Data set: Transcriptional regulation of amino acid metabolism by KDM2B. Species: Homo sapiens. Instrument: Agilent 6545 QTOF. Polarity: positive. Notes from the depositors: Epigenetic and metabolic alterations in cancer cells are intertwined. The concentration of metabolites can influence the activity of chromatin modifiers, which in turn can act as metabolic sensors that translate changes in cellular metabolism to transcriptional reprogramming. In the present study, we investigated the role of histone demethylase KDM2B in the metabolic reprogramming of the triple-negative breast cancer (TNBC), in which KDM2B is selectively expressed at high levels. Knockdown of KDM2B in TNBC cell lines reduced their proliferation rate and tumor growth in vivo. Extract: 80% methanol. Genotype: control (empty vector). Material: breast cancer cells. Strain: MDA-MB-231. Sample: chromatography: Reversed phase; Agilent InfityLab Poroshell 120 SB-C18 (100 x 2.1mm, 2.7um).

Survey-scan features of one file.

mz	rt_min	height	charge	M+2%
758.9719	8.38	2.0e5	-	-
129.0909	8.38	1.7e5	-	-
758.5726	8.38	1.5e5	1	-
745.4014	8.40	2.7e5	3	-
313.1537	8.40	2.4e5	-	-
182.1900	8.40	2.3e5	-	-
546.3078	8.41	6.1e5	2	-
176.1430	8.41	2.4e5	-	-
304.1746	8.42	7.3e5	-	-
276.1438	8.42	6.2e5	1	-
139.1114	8.42	1.8e5	-	-
684.7846	8.43	3.5e5	2	-
192.1224	8.43	3.3e5	-	-
438.2294	8.44	3.0e5	1	-
555.6440	8.44	2.6e5	3	-
203.1273	8.44	2.4e5	-	-
692.7830	8.44	1.9e5	2	-
466.2622	8.44	1.7e5	-	-
111.0805	8.45	2.3e5	-	-
158.1173	8.47	3.7e5	-	-
201.1118	8.50	1.8e5	-	-
316.1747	8.52	1.5e5	-	-
109.1013	8.55	5.8e5	-	-
249.4935	8.56	3.5e5	-	-
276.1797	8.56	3.4e5	-	-
331.9881	8.57	1.2e6	1	-
332.2062	8.57	3.8e5	1	-
127.0387	8.57	2.1e5	-	-
460.2752	8.57	1.6e5	1	-
406.2431	8.58	1.8e5	1	-
360.2368	8.60	3.3e5	1	-
434.2733	8.62	1.9e5	1	-
158.1535	8.62	1.8e5	-	-
497.4786	8.64	1.8e5	1	-
534.3118	8.64	1.7e5	1	-
249.2429	8.65	5.7e5	-	-
366.1749	8.65	1.9e5	-	-
503.3055	8.65	1.9e5	1	-
530.2617	8.65	1.5e5	3	-
359.2284	8.67	4.9e5	-	-
232.1538	8.68	3.1e5	-	-
288.1950	8.69	2.6e5	-	-
336.2002	8.69	1.8e5	-	-
190.1070	8.69	1.8e5	-	-
139.0750	8.69	1.6e5	-	-
332.3226	8.71	7.6e5	-	-
229.1430	8.71	1.9e5	-	-
381.1003	8.72	1.1e6	2	-
257.1848	8.72	1.5e5	-	-
238.1068	8.74	1.4e6	1	-
274.2009	8.74	8.0e5	1	-
246.1693	8.74	7.5e5	1	-
160.0051	8.74	3.8e5	-	-
330.1897	8.74	2.0e5	-	-
120.0808	8.74	1.5e5	-	-
194.1172	8.77	4.9e5	-	-
366.1747	8.77	3.4e5	1	-
276.1438	8.78	4.3e5	1	-
143.1064	8.78	2.7e5	-	-
332.6564	8.78	2.6e5	-	-
272.1306	8.83	3.5e5	1	-
460.1197	8.83	1.9e5	1	-
335.1051	8.84	6.7e5	-	-
380.1636	8.84	6.7e5	1	-
373.2434	8.84	4.4e5	-	-
346.2211	8.84	1.9e5	1	-
299.6249	8.84	1.6e5	3	-
664.9860	8.84	1.5e5	3	-
418.2425	8.85	1.8e5	-	-
390.2113	8.89	1.7e5	-	-
153.1271	8.90	1.7e5	-	-
272.0336	8.90	1.6e5	-	-
284.6651	8.94	5.7e5	2	-
158.1535	8.94	1.8e5	-	-
409.1430	8.94	1.6e5	-	-
568.3224	8.94	1.5e5	1	-
136.0616	8.95	2.3e5	-	-
182.0230	8.96	3.9e5	-	-
166.9846	8.96	2.9e5	-	-
583.5570	8.96	2.5e5	2	-
583.3064	8.96	1.6e5	2	-
258.1696	8.97	5.7e5	-	-
303.2270	8.97	3.9e5	-	-
286.2006	8.97	1.6e5	-	-
274.1643	8.98	2.0e5	-	-
290.1586	8.98	1.9e5	-	-
366.2011	8.98	1.6e5	-	-
364.2316	9.01	3.4e5	1	-
336.2001	9.01	2.6e5	1	-
107.0524	9.02	3.5e5	-	-
660.0325	9.02	2.6e5	3	-
830.4438	9.02	2.6e5	3	-
481.2099	9.02	1.9e5	1	-
121.0678	9.02	1.7e5	-	-
167.0223	9.03	2.4e5	-	-
334.1849	9.05	3.9e5	1	-
259.2381	9.05	1.6e5	2	-
362.2161	9.06	3.7e5	1	-
204.1014	9.06	2.2e5	-	-
369.2340	9.06	1.8e5	-	-
